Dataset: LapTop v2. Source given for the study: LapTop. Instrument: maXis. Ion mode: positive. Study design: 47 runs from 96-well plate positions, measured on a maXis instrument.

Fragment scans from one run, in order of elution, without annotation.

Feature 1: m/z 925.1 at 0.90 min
922.0 | 999 / 923.0 | 218 / 790.0 | 147 / 678.0 | 90 / 566.0 | 65 / 321.9 | 50
247.9 | 38 / 454.0 | 38 / 229.9 | 37 / 679.0 | 31 / 791.0 | 27 / 341.9 | 23
676.0 | 23 / 319.9 | 21 / 342.9 | 21 / 432.0 | 20

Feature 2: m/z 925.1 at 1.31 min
922.0 | 999 / 923.0 | 233 / 790.0 | 140 / 678.0 | 135 / 321.9 | 110 / 566.0 | 76
433.9 | 72 / 453.9 | 69 / 791.0 | 47 / 229.9 | 41 / 546.0 | 39 / 247.9 | 35
228.9 | 33 / 249.9 | 31 / 237.0 | 28 / 679.0 | 27 / 319.9 | 27 / 342.9 | 27
341.9 | 26 / 544.0 | 25 / 339.9 | 24 / 658.0 | 24 / 176.0 | 23 / 432.0 | 23
676.0 | 22 / 656.0 | 21 / 362.0 | 21

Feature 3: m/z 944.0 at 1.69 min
944.0 | 999 / 302.5 | 165 / 591.9 | 148 / 406.5 | 145 / 779.6 | 112 / 498.8 | 106
498.5 | 103 / 595.9 | 98 / 661.8 | 98 / 758.1 | 98 / 879.6 | 95 / 912.7 | 95
936.3 | 95 / 189.1 | 92 / 577.8 | 92 / 770.0 | 92 / 608.9 | 87 / 852.1 | 87
944.2 | 87 / 198.3 | 84 / 920.9 | 84 / 295.2 | 78 / 476.8 | 78 / 924.9 | 78
922.0 | 73 / 617.8 | 67 / 573.8 | 64 / 621.4 | 61 / 781.0 | 61 / 909.2 | 61
868.8 | 59 / 252.2 | 56 / 722.2 | 56 / 899.9 | 56 / 678.0 | 53

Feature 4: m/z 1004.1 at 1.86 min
944.0 | 999 / 944.1 | 217 / 945.0 | 166 / 946.0 | 154 / 157.0 | 132 / 531.1 | 122
789.7 | 117 / 944.1 | 105 / 762.3 | 103 / 670.8 | 88 / 912.9 | 88 / 913.7 | 88
950.5 | 81 / 267.1 | 78 / 660.8 | 78 / 915.7 | 71 / 941.5 | 71 / 830.0 | 68
990.0 | 66 / 993.0 | 66 / 701.2 | 64 / 760.9 | 64 / 876.6 | 64 / 880.1 | 64
941.5 | 64 / 826.9 | 61 / 843.7 | 61 / 867.2 | 61 / 689.7 | 59 / 899.8 | 59
770.7 | 56 / 949.1 | 51 / 952.1 | 51

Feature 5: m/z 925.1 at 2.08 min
922.0 | 999 / 923.0 | 335 / 790.0 | 125 / 678.0 | 125 / 321.9 | 79 / 320.9 | 42
566.0 | 39 / 679.0 | 38 / 431.9 | 32 / 341.9 | 27 / 791.0 | 26 / 658.0 | 26
176.0 | 25 / 546.0 | 25 / 322.9 | 24 / 239.0 | 23 / 411.9 | 23 / 433.9 | 23
319.9 | 21 / 453.9 | 21 / 245.9 | 21 / 95.0 | 21

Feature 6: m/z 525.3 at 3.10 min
525.3 | 999 / 301.9 | 162 / 215.1 | 135 / 312.9 | 132 / 331.2 | 129 / 208.1 | 121
417.7 | 116 / 175.0 | 113 / 165.0 | 110 / 186.9 | 107 / 497.7 | 107 / 176.0 | 102
454.9 | 102 / 281.2 | 99 / 303.9 | 96 / 512.6 | 96 / 66.2 | 94 / 145.1 | 94
380.1 | 94 / 215.1 | 91 / 170.9 | 88 / 386.1 | 85 / 295.9 | 83 / 458.8 | 83
430.3 | 80 / 320.9 | 77 / 431.1 | 77 / 359.2 | 74 / 367.0 | 74 / 298.8 | 72
374.9 | 72 / 395.1 | 72 / 402.0 | 72 / 355.0 | 66 / 421.4 | 58

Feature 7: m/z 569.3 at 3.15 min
569.3 | 999 / 338.0 | 124 / 232.9 | 120 / 302.1 | 104 / 95.7 | 102 / 211.0 | 95
366.2 | 93 / 235.0 | 91 / 348.5 | 91 / 150.9 | 89 / 245.8 | 89 / 306.9 | 89
92.3 | 80 / 244.1 | 77 / 341.2 | 75 / 392.0 | 73 / 545.9 | 69 / 135.0 | 64
166.4 | 64 / 255.1 | 64 / 329.1 | 62 / 569.5 | 62 / 217.0 | 58 / 501.3 | 58
399.0 | 55 / 482.4 | 49 / 569.1 | 47 / 435.2 | 44

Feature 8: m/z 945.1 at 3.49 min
945.0 | 999 / 886.9 | 251 / 165.1 | 223 / 734.4 | 223 / 736.9 | 218 / 275.2 | 208
640.8 | 204 / 534.8 | 199 / 810.9 | 194 / 241.1 | 189 / 475.9 | 185 / 836.0 | 185
838.4 | 185 / 427.8 | 175 / 719.9 | 175 / 898.0 | 175 / 203.1 | 170 / 540.1 | 170
774.3 | 166 / 944.7 | 166 / 750.0 | 161 / 902.0 | 161 / 943.4 | 161 / 523.2 | 156
656.9 | 156 / 852.2 | 156 / 899.0 | 156 / 532.9 | 151 / 792.0 | 151 / 728.7 | 147
745.1 | 147 / 849.7 | 147 / 902.1 | 147 / 404.9 | 142 / 470.9 | 142 / 513.9 | 142

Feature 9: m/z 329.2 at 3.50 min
131.0 | 999 / 71.3 | 784 / 235.1 | 632 / 266.0 | 619 / 245.1 | 607 / 208.9 | 569
327.1 | 544 / 123.9 | 531 / 191.1 | 519 / 234.1 | 519 / 215.9 | 493 / 327.2 | 493
329.2 | 493 / 247.1 | 480 / 294.0 | 468 / 267.2 | 455 / 49.3 | 443 / 157.1 | 430
183.1 | 417 / 291.8 | 417 / 219.9 | 392 / 123.0 | 379 / 154.4 | 379 / 131.0 | 354
190.4 | 316 / 165.1 | 303 / 171.0 | 253

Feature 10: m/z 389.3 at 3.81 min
389.3 | 999 / 149.0 | 331 / 202.9 | 141 / 230.4 | 121 / 183.0 | 112 / 57.2 | 103
190.2 | 101 / 307.1 | 101 / 159.6 | 87 / 146.2 | 83 / 210.3 | 81 / 142.5 | 78
186.9 | 78 / 194.1 | 78 / 197.0 | 78 / 223.1 | 78 / 263.1 | 76 / 90.2 | 74
271.9 | 74 / 156.1 | 69 / 274.8 | 69 / 349.0 | 67 / 327.3 | 65 / 291.1 | 63
351.0 | 60 / 389.3 | 60 / 149.0 | 58 / 196.7 | 58 / 256.9 | 52 / 143.9 | 36

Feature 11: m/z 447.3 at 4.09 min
447.3 | 999 / 139.0 | 141 / 183.0 | 136 / 255.0 | 126 / 191.1 | 124 / 209.1 | 119
365.2 | 119 / 175.9 | 112 / 76.3 | 110 / 233.1 | 110 / 253.1 | 102 / 401.0 | 91
306.2 | 88 / 447.2 | 88 / 272.9 | 79 / 313.2 | 79 / 199.0 | 76 / 284.9 | 76
333.0 | 74 / 313.7 | 72 / 48.9 | 67 / 295.1 | 67 / 445.2 | 67 / 426.8 | 62
302.1 | 60 / 215.6 | 57 / 250.9 | 55 / 273.9 | 52 / 447.6 | 48

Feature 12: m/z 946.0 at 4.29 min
944.0 | 999 / 946.0 | 103 / 167.1 | 96 / 943.7 | 95 / 113.1 | 92 / 367.2 | 90
297.2 | 84 / 189.1 | 82 / 745.8 | 82 / 736.7 | 80 / 78.2 | 79 / 543.0 | 79
281.1 | 77 / 803.5 | 77 / 547.3 | 75 / 221.1 | 74 / 141.1 | 71 / 486.2 | 71
747.5 | 71 / 770.2 | 71 / 336.0 | 69 / 389.7 | 69 / 722.1 | 69 / 328.0 | 67
944.4 | 67 / 446.5 | 66 / 603.9 | 66 / 612.3 | 66 / 715.4 | 66 / 944.5 | 66
139.6 | 64 / 865.1 | 64 / 748.3 | 63 / 762.9 | 63 / 771.8 | 63 / 415.3 | 61

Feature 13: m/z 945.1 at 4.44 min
945.0 | 999 / 654.3 | 326 / 794.7 | 314 / 254.8 | 309 / 233.1 | 269 / 305.0 | 258
367.9 | 253 / 499.5 | 247 / 261.2 | 241 / 239.2 | 230 / 811.8 | 230 / 206.6 | 225
259.1 | 225 / 309.2 | 225 / 456.3 | 225 / 697.7 | 225 / 831.5 | 225 / 834.3 | 225
151.1 | 219 / 738.0 | 219 / 115.5 | 213 / 291.2 | 213 / 647.1 | 213 / 758.9 | 213
868.8 | 213 / 908.9 | 213 / 942.7 | 213 / 488.8 | 208 / 226.9 | 202 / 326.9 | 202
386.2 | 202 / 520.3 | 202 / 125.1 | 196 / 279.2 | 196 / 550.8 | 196 / 761.1 | 196

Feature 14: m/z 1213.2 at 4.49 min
292.1 | 999 / 294.1 | 317 / 293.1 | 219 / 295.1 | 190 / 332.1 | 175 / 76.4 | 162
287.2 | 152 / 193.1 | 144 / 67.3 | 139 / 1046.0 | 139 / 221.9 | 134 / 291.0 | 134
257.1 | 131 / 329.3 | 131 / 618.3 | 129 / 266.1 | 126 / 241.0 | 124 / 107.9 | 121
179.0 | 121 / 725.9 | 121 / 176.1 | 116 / 179.1 | 116 / 922.9 | 116 / 174.1 | 111
391.3 | 108 / 498.9 | 108 / 293.2 | 106 / 463.2 | 106 / 689.9 | 106 / 714.3 | 103
760.9 | 103 / 809.7 | 103 / 54.1 | 100 / 282.5 | 100 / 811.9 | 100 / 261.1 | 98

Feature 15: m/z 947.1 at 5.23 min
944.0 | 999 / 945.0 | 199 / 943.7 | 118 / 604.2 | 111 / 337.1 | 94 / 488.6 | 88
557.3 | 86 / 155.8 | 84 / 377.2 | 84 / 689.8 | 84 / 832.3 | 84 / 193.1 | 82
413.3 | 82 / 444.2 | 82 / 671.0 | 82 / 944.3 | 82 / 158.1 | 80 / 380.6 | 80
873.2 | 80 / 131.1 | 78 / 563.3 | 76 / 644.1 | 76 / 175.1 | 71 / 275.2 | 71
709.2 | 69 / 851.3 | 69 / 513.3 | 67 / 600.9 | 67 / 810.3 | 67 / 588.5 | 65
733.3 | 65 / 806.2 | 65 / 844.2 | 65 / 222.6 | 63 / 494.1 | 63 / 766.7 | 63

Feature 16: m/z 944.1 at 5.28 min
944.0 | 999 / 371.9 | 103 / 843.9 | 96 / 151.4 | 93 / 673.3 | 81 / 764.1 | 81
195.1 | 79 / 357.1 | 77 / 385.2 | 77 / 882.7 | 77 / 891.1 | 72 / 227.2 | 71
404.8 | 67 / 217.1 | 66 / 227.0 | 66 / 253.1 | 64 / 587.0 | 64 / 664.1 | 64
239.1 | 62 / 405.0 | 62 / 450.2 | 62 / 541.9 | 62 / 725.3 | 61 / 764.6 | 61
130.0 | 59 / 148.1 | 59 / 371.4 | 59 / 870.8 | 59 / 387.2 | 56 / 691.0 | 56
856.0 | 56 / 544.1 | 54 / 580.8 | 54 / 315.0 | 52 / 875.8 | 52 / 880.1 | 52

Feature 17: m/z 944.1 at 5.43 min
944.0 | 999 / 944.1 | 186 / 323.2 | 161 / 316.7 | 159 / 855.3 | 150 / 408.7 | 142
133.1 | 136 / 749.7 | 134 / 713.9 | 131 / 827.1 | 128 / 217.1 | 125 / 423.2 | 125
453.3 | 125 / 105.1 | 122 / 879.6 | 122 / 236.6 | 120 / 889.0 | 120 / 535.1 | 114
717.2 | 114 / 61.5 | 111 / 480.8 | 111 / 896.5 | 111 / 141.9 | 109 / 193.8 | 109
458.3 | 109 / 486.9 | 109 / 834.2 | 109 / 906.4 | 109 / 184.1 | 106 / 581.9 | 106
943.8 | 106 / 719.2 | 103 / 327.1 | 100 / 772.0 | 100 / 800.8 | 100 / 933.2 | 100

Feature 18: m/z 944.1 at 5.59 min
944.0 | 999 / 226.9 | 149 / 827.1 | 103 / 183.1 | 96 / 266.0 | 92 / 362.9 | 88
808.1 | 88 / 857.9 | 85 / 528.9 | 83 / 159.0 | 81 / 190.4 | 81 / 730.9 | 81
46.5 | 79 / 600.9 | 79 / 871.5 | 79 / 301.0 | 77 / 323.0 | 77 / 788.8 | 77
104.1 | 75 / 381.2 | 75 / 158.4 | 73 / 285.0 | 73 / 822.7 | 73 / 216.9 | 70
631.9 | 70 / 691.5 | 70 / 820.2 | 70 / 229.0 | 66 / 855.7 | 66 / 672.0 | 64
761.8 | 64 / 832.7 | 64 / 869.0 | 64 / 653.1 | 62 / 742.8 | 62 / 873.0 | 62

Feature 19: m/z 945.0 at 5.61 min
945.0 | 999 / 927.2 | 383 / 720.8 | 376 / 441.7 | 368 / 350.9 | 353 / 486.0 | 346
651.4 | 346 / 61.6 | 338 / 359.8 | 331 / 863.7 | 331 / 889.4 | 323 / 452.2 | 315
476.2 | 315 / 489.3 | 308 / 605.9 | 308 / 767.7 | 308 / 243.9 | 300 / 366.3 | 300
631.1 | 300 / 647.9 | 300 / 364.9 | 293 / 761.2 | 293 / 358.7 | 285 / 716.1 | 285
860.4 | 285 / 614.8 | 278 / 620.8 | 278 / 857.6 | 278 / 768.8 | 270 / 470.9 | 263
539.0 | 263 / 697.1 | 263 / 750.5 | 263 / 291.2 | 255 / 308.0 | 255 / 323.2 | 255

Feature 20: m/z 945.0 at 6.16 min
945.0 | 999 / 617.4 | 794 / 243.9 | 766 / 603.9 | 766 / 772.4 | 753 / 874.5 | 712
796.9 | 670 / 285.0 | 657 / 249.9 | 643 / 619.2 | 643 / 814.9 | 643 / 440.9 | 602
569.1 | 602 / 311.0 | 575 / 430.9 | 575 / 828.9 | 575 / 130.0 | 561 / 251.1 | 547
296.0 | 547 / 480.0 | 547 / 591.9 | 547 / 307.2 | 534 / 332.9 | 534 / 487.0 | 534
791.6 | 534 / 707.0 | 520 / 916.3 | 520 / 480.1 | 506 / 572.8 | 506 / 885.5 | 506
193.8 | 479 / 355.9 | 479 / 633.8 | 479 / 738.8 | 479 / 943.5 | 479 / 227.0 | 465

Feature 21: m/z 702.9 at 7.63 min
227.0 | 999 / 362.9 | 216 / 159.0 | 189 / 430.9 | 162 / 498.9 | 156 / 294.9 | 137
665.4 | 117 / 671.4 | 117 / 266.0 | 97 / 460.8 | 93 / 571.0 | 93 / 129.3 | 92
549.1 | 92 / 492.8 | 86 / 130.7 | 83 / 91.0 | 81 / 205.7 | 79 / 622.5 | 79
664.9 | 79 / 83.8 | 77 / 227.9 | 75 / 263.2 | 75 / 337.1 | 75 / 437.2 | 75
178.8 | 74 / 198.0 | 74 / 383.9 | 74 / 94.9 | 72 / 123.9 | 72 / 130.0 | 70
365.1 | 70 / 620.7 | 70 / 703.1 | 70 / 252.9 | 68 / 380.8 | 68 / 430.1 | 68

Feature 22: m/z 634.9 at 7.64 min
227.0 | 999 / 633.2 | 398 / 362.9 | 237 / 228.0 | 216 / 635.1 | 213 / 159.0 | 148
199.4 | 138 / 110.7 | 135 / 276.2 | 133 / 365.1 | 130 / 633.3 | 130 / 296.9 | 125
74.5 | 122 / 224.9 | 122 / 266.0 | 122 / 293.1 | 122 / 445.4 | 122 / 568.1 | 122
294.9 | 117 / 264.9 | 114 / 296.0 | 114 / 68.0 | 107 / 522.8 | 107 / 359.1 | 104
472.0 | 104 / 128.9 | 101 / 363.2 | 101 / 363.8 | 101 / 524.8 | 101 / 547.8 | 101
591.0 | 101 / 47.3 | 99 / 431.9 | 99 / 434.9 | 99 / 63.0 | 96 / 130.0 | 96

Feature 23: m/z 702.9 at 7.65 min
226.9 | 999 / 159.0 | 473 / 130.0 | 164 / 115.5 | 136 / 340.0 | 131 / 254.9 | 129
362.9 | 124 / 255.1 | 122 / 329.2 | 122 / 74.5 | 117 / 286.8 | 112 / 665.4 | 110
51.0 | 108 / 458.8 | 105 / 467.8 | 105 / 198.0 | 103 / 554.4 | 101 / 104.8 | 98
257.9 | 98 / 700.5 | 98 / 185.9 | 96 / 265.1 | 96 / 322.9 | 96 / 148.4 | 94
434.8 | 94 / 282.9 | 91 / 311.1 | 91 / 362.9 | 91 / 475.8 | 91 / 184.9 | 89
430.9 | 87 / 502.3 | 87 / 528.8 | 87 / 563.0 | 87 / 665.5 | 87 / 703.0 | 84

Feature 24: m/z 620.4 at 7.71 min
620.4 | 999 / 617.5 | 263 / 620.5 | 148 / 266.1 | 125 / 599.5 | 125 / 226.9 | 123
216.9 | 118 / 294.9 | 118 / 321.2 | 118 / 60.0 | 112 / 277.1 | 112 / 413.3 | 112
586.4 | 105 / 618.5 | 105 / 311.0 | 102 / 130.0 | 100 / 132.0 | 100 / 175.0 | 100
227.0 | 100 / 511.2 | 95 / 617.1 | 95 / 331.3 | 92 / 266.0 | 87 / 352.9 | 87
357.1 | 87 / 382.3 | 84 / 549.5 | 84 / 340.4 | 82 / 362.9 | 82 / 615.6 | 82
338.1 | 79 / 176.0 | 77 / 311.3 | 77 / 543.0 | 77 / 198.0 | 74 / 235.1 | 72

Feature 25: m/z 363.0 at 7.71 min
159.0 | 999 / 227.0 | 644 / 92.5 | 391 / 363.3 | 361 / 176.4 | 301 / 233.1 | 295
133.0 | 289 / 131.3 | 265 / 132.5 | 265 / 363.2 | 265 / 55.8 | 259 / 205.7 | 259
103.5 | 253 / 234.2 | 253 / 303.2 | 241 / 157.9 | 235 / 210.5 | 217 / 137.0 | 199
305.2 | 199 / 360.2 | 199 / 362.6 | 199 / 361.2 | 175 / 361.2 | 169 / 91.0 | 162
333.2 | 162 / 217.1 | 156 / 158.4 | 132 / 360.4 | 126 / 91.1 | 120 / 362.7 | 114

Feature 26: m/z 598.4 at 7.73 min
598.4 | 999 / 227.0 | 196 / 259.0 | 170 / 255.1 | 164 / 189.1 | 153 / 228.0 | 153
353.3 | 150 / 309.7 | 135 / 335.2 | 135 / 465.2 | 135 / 264.9 | 132 / 329.2 | 132
598.5 | 132 / 381.0 | 130 / 354.9 | 127 / 414.8 | 127 / 248.1 | 121 / 594.6 | 118
530.4 | 115 / 294.9 | 112 / 470.4 | 109 / 474.2 | 107 / 552.9 | 107 / 596.6 | 107
129.0 | 104 / 310.3 | 104 / 365.9 | 104 / 595.4 | 104 / 596.4 | 104 / 227.0 | 101
463.9 | 101 / 357.1 | 98 / 466.2 | 98 / 598.8 | 98 / 159.0 | 92 / 357.2 | 92

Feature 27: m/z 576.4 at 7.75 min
576.4 | 999 / 266.0 | 158 / 573.4 | 144 / 513.4 | 121 / 503.4 | 117 / 167.0 | 114
186.4 | 108 / 442.9 | 106 / 256.9 | 102 / 126.6 | 100 / 175.0 | 100 / 353.3 | 100
130.0 | 96 / 159.0 | 96 / 234.4 | 96 / 365.1 | 96 / 320.9 | 92 / 90.2 | 90
277.2 | 87 / 574.0 | 87 / 243.2 | 85 / 264.9 | 85 / 297.9 | 85 / 439.2 | 85
528.4 | 85 / 304.3 | 79 / 306.9 | 79 / 226.9 | 77 / 291.0 | 75 / 337.1 | 75
336.9 | 73 / 517.4 | 73 / 574.5 | 73 / 237.0 | 71 / 317.8 | 71 / 257.9 | 67

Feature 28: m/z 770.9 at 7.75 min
227.0 | 999 / 430.9 | 339 / 362.9 | 274 / 566.9 | 145 / 266.0 | 136 / 159.0 | 126
228.0 | 117 / 498.9 | 115 / 634.9 | 113 / 566.9 | 103 / 609.9 | 103 / 184.1 | 101
155.2 | 100 / 566.9 | 96 / 768.6 | 96 / 232.4 | 94 / 294.9 | 94 / 465.2 | 94
620.3 | 90 / 184.0 | 88 / 768.5 | 88 / 607.9 | 86 / 225.0 | 84 / 226.6 | 84
326.9 | 84 / 69.6 | 82 / 137.3 | 82 / 195.0 | 80 / 459.9 | 80 / 727.6 | 80
771.1 | 80 / 410.3 | 78 / 431.1 | 78 / 184.1 | 77 / 267.0 | 77 / 357.0 | 77

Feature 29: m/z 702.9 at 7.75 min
227.0 | 999 / 159.0 | 322 / 362.9 | 241 / 316.5 | 153 / 155.4 | 123 / 667.5 | 121
225.9 | 116 / 111.2 | 111 / 113.2 | 111 / 118.5 | 111 / 362.8 | 111 / 675.5 | 111
281.0 | 106 / 220.4 | 103 / 324.0 | 103 / 129.0 | 101 / 160.0 | 101 / 177.0 | 98
320.9 | 98 / 396.8 | 98 / 431.7 | 98 / 639.5 | 98 / 230.0 | 96 / 424.2 | 96
498.9 | 96 / 120.1 | 93 / 466.2 | 93 / 211.1 | 91 / 419.2 | 91 / 243.9 | 89
359.2 | 89 / 641.6 | 89 / 678.2 | 89 / 226.9 | 86 / 184.9 | 84 / 387.1 | 81

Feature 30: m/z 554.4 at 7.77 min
554.4 | 999 / 226.9 | 196 / 159.0 | 132 / 447.8 | 91 / 551.4 | 91 / 136.1 | 90
487.0 | 79 / 376.9 | 74 / 368.1 | 73 / 493.3 | 71 / 131.0 | 69 / 353.1 | 69
551.7 | 69 / 551.4 | 66 / 551.8 | 66 / 199.0 | 63 / 422.9 | 63 / 371.2 | 61
224.0 | 59 / 338.1 | 57 / 552.3 | 57 / 216.9 | 56 / 252.9 | 54 / 266.0 | 54
437.7 | 54 / 554.5 | 54 / 362.9 | 52 / 216.0 | 49 / 401.9 | 49 / 516.4 | 49
443.3 | 47 / 552.5 | 47 / 348.5 | 46 / 439.2 | 46 / 436.0 | 42

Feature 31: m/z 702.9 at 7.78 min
227.0 | 999 / 159.0 | 231 / 430.9 | 206 / 362.9 | 178 / 294.9 | 139 / 252.9 | 106
236.0 | 102 / 299.0 | 102 / 126.7 | 99 / 566.9 | 95 / 397.1 | 92 / 69.1 | 90
200.9 | 90 / 440.6 | 90 / 73.6 | 83 / 429.9 | 83 / 325.0 | 81 / 664.8 | 81
134.2 | 77 / 134.5 | 77 / 257.0 | 77 / 642.9 | 77 / 107.0 | 74 / 189.1 | 74
428.8 | 74 / 94.4 | 72 / 217.1 | 70 / 363.9 | 67 / 423.1 | 67 / 498.9 | 67
617.0 | 67 / 296.9 | 65 / 427.9 | 65 / 500.9 | 65 / 222.0 | 63 / 282.3 | 63

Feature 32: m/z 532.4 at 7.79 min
532.4 | 999 / 159.0 | 217 / 373.8 | 133 / 532.3 | 128 / 72.4 | 123 / 179.9 | 123
438.3 | 113 / 532.4 | 113 / 237.0 | 108 / 323.2 | 106 / 451.8 | 106 / 286.1 | 103
130.0 | 98 / 290.8 | 98 / 144.0 | 96 / 329.2 | 96 / 430.9 | 94 / 465.3 | 94
167.7 | 91 / 184.9 | 89 / 284.8 | 89 / 259.0 | 86 / 408.8 | 86 / 530.4 | 86
529.0 | 81 / 529.3 | 81 / 280.0 | 76 / 463.2 | 76 / 529.4 | 76 / 198.0 | 71
426.8 | 71 / 322.0 | 69 / 226.9 | 66 / 255.2 | 66 / 532.5 | 66 / 453.8 | 64

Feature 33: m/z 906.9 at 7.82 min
227.0 | 999 / 362.9 | 425 / 294.9 | 269 / 159.0 | 229 / 91.0 | 194 / 329.2 | 167
228.0 | 160 / 102.4 | 131 / 168.2 | 127 / 872.1 | 127 / 512.9 | 122 / 642.0 | 120
510.9 | 118 / 63.3 | 116 / 71.5 | 111 / 230.9 | 111 / 300.8 | 109 / 278.0 | 107
222.0 | 105 / 319.2 | 102 / 488.0 | 102 / 217.1 | 100 / 297.0 | 100 / 508.9 | 100
84.9 | 98 / 105.1 | 98 / 587.9 | 98 / 797.9 | 98 / 621.8 | 96 / 163.0 | 93
299.0 | 93 / 655.0 | 93 / 309.1 | 91 / 355.9 | 91 / 430.9 | 91 / 433.9 | 91

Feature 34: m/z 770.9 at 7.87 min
227.0 | 999 / 430.9 | 407 / 362.9 | 375 / 159.0 | 220 / 499.9 | 172 / 294.9 | 127
498.9 | 122 / 431.9 | 112 / 295.6 | 110 / 266.0 | 105 / 566.9 | 100 / 242.9 | 96
293.8 | 93 / 744.5 | 93 / 108.3 | 90 / 353.0 | 88 / 436.1 | 88 / 132.4 | 86
269.0 | 86 / 451.2 | 86 / 624.9 | 86 / 692.8 | 86 / 80.9 | 85 / 134.7 | 83
124.9 | 81 / 225.4 | 81 / 322.0 | 79 / 130.0 | 78 / 491.9 | 78 / 447.9 | 76
216.9 | 74 / 469.9 | 74 / 596.1 | 74 / 702.2 | 74 / 647.4 | 73 / 730.9 | 73

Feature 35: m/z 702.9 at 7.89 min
227.0 | 999 / 430.9 | 233 / 159.0 | 195 / 362.9 | 193 / 294.9 | 123 / 156.6 | 108
185.9 | 96 / 599.8 | 92 / 702.5 | 90 / 438.2 | 85 / 150.4 | 82 / 274.1 | 82
90.2 | 78 / 91.0 | 78 / 365.1 | 78 / 433.0 | 76 / 130.0 | 75 / 171.8 | 75
431.1 | 75 / 305.0 | 73 / 486.9 | 73 / 388.9 | 71 / 539.0 | 71 / 569.0 | 71
108.4 | 70 / 434.9 | 70 / 701.0 | 70 / 145.4 | 68 / 227.0 | 68 / 344.9 | 68
431.9 | 68 / 435.2 | 68 / 535.5 | 68 / 700.4 | 68 / 319.3 | 66 / 363.9 | 66

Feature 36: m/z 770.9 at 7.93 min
227.0 | 999 / 362.9 | 489 / 430.9 | 429 / 159.0 | 347 / 770.6 | 200 / 294.9 | 171
266.0 | 169 / 265.9 | 152 / 715.9 | 152 / 758.2 | 152 / 498.9 | 149 / 566.9 | 144
302.0 | 140 / 489.5 | 140 / 130.0 | 137 / 135.0 | 125 / 413.3 | 125 / 63.1 | 120
427.2 | 118 / 467.2 | 118 / 70.0 | 116 / 211.5 | 116 / 401.9 | 113 / 427.9 | 113
199.0 | 108 / 353.9 | 108 / 163.1 | 106 / 431.0 | 106 / 537.9 | 104 / 563.3 | 104
163.3 | 101 / 198.0 | 101 / 86.5 | 99 / 271.0 | 99 / 352.8 | 99 / 672.9 | 99

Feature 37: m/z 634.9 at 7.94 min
227.0 | 999 / 159.0 | 355 / 430.9 | 267 / 362.9 | 239 / 294.9 | 122 / 633.1 | 117
212.9 | 97 / 266.0 | 88 / 197.1 | 83 / 265.0 | 83 / 73.2 | 82 / 84.4 | 82
431.9 | 82 / 297.1 | 80 / 566.9 | 80 / 153.5 | 78 / 228.9 | 78 / 229.0 | 78
359.9 | 78 / 557.0 | 78 / 53.0 | 77 / 299.2 | 77 / 350.3 | 77 / 488.9 | 77
633.4 | 77 / 218.9 | 75 / 453.8 | 75 / 46.3 | 73 / 131.0 | 73 / 294.9 | 73
160.9 | 72 / 167.4 | 72 / 599.4 | 72 / 189.2 | 70 / 244.3 | 68 / 262.1 | 68

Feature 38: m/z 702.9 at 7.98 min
227.0 | 999 / 362.9 | 311 / 430.9 | 275 / 498.9 | 262 / 159.0 | 207 / 365.1 | 181
266.0 | 156 / 130.0 | 107 / 294.9 | 96 / 91.9 | 85 / 229.0 | 82 / 89.5 | 79
667.7 | 79 / 699.2 | 76 / 183.5 | 72 / 293.2 | 69 / 392.1 | 69 / 566.9 | 69
701.0 | 69 / 366.1 | 66 / 259.3 | 65 / 702.5 | 64 / 192.7 | 62 / 317.1 | 62
633.0 | 62 / 694.9 | 62 / 175.0 | 61 / 433.1 | 61 / 71.2 | 60 / 646.9 | 60
49.8 | 59 / 76.3 | 59 / 77.9 | 59 / 277.0 | 59 / 296.0 | 59 / 297.0 | 59

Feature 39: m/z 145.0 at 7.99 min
104.0 | 999 / 122.0 | 726 / 132.0 | 574 / 134.0 | 289 / 106.0 | 245 / 124.0 | 190
60.0 | 121 / 96.7 | 101 / 60.5 | 95 / 117.0 | 95 / 84.4 | 93 / 133.0 | 91
123.0 | 87 / 102.8 | 85 / 105.0 | 83 / 104.8 | 81 / 132.0 | 81 / 73.5 | 75
79.9 | 75 / 104.1 | 75 / 123.6 | 75 / 64.7 | 73 / 50.2 | 69 / 124.3 | 67
50.2 | 65 / 73.7 | 63 / 69.7 | 59

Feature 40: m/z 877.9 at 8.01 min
227.0 | 999 / 266.0 | 486 / 401.9 | 215 / 333.9 | 188 / 430.9 | 162 / 298.5 | 160
469.9 | 157 / 167.7 | 150 / 499.0 | 134 / 405.0 | 131 / 264.4 | 126 / 606.9 | 124
673.9 | 124 / 524.5 | 119 / 706.8 | 119 / 348.9 | 117 / 288.2 | 114 / 530.0 | 112
605.9 | 112 / 116.8 | 110 / 517.0 | 110 / 234.2 | 107 / 336.9 | 107 / 431.0 | 107
56.6 | 105 / 105.8 | 105 / 243.0 | 105 / 362.9 | 105 / 537.2 | 105 / 538.9 | 105
604.8 | 105 / 165.5 | 102 / 455.2 | 100 / 474.8 | 100 / 697.4 | 100 / 130.0 | 98
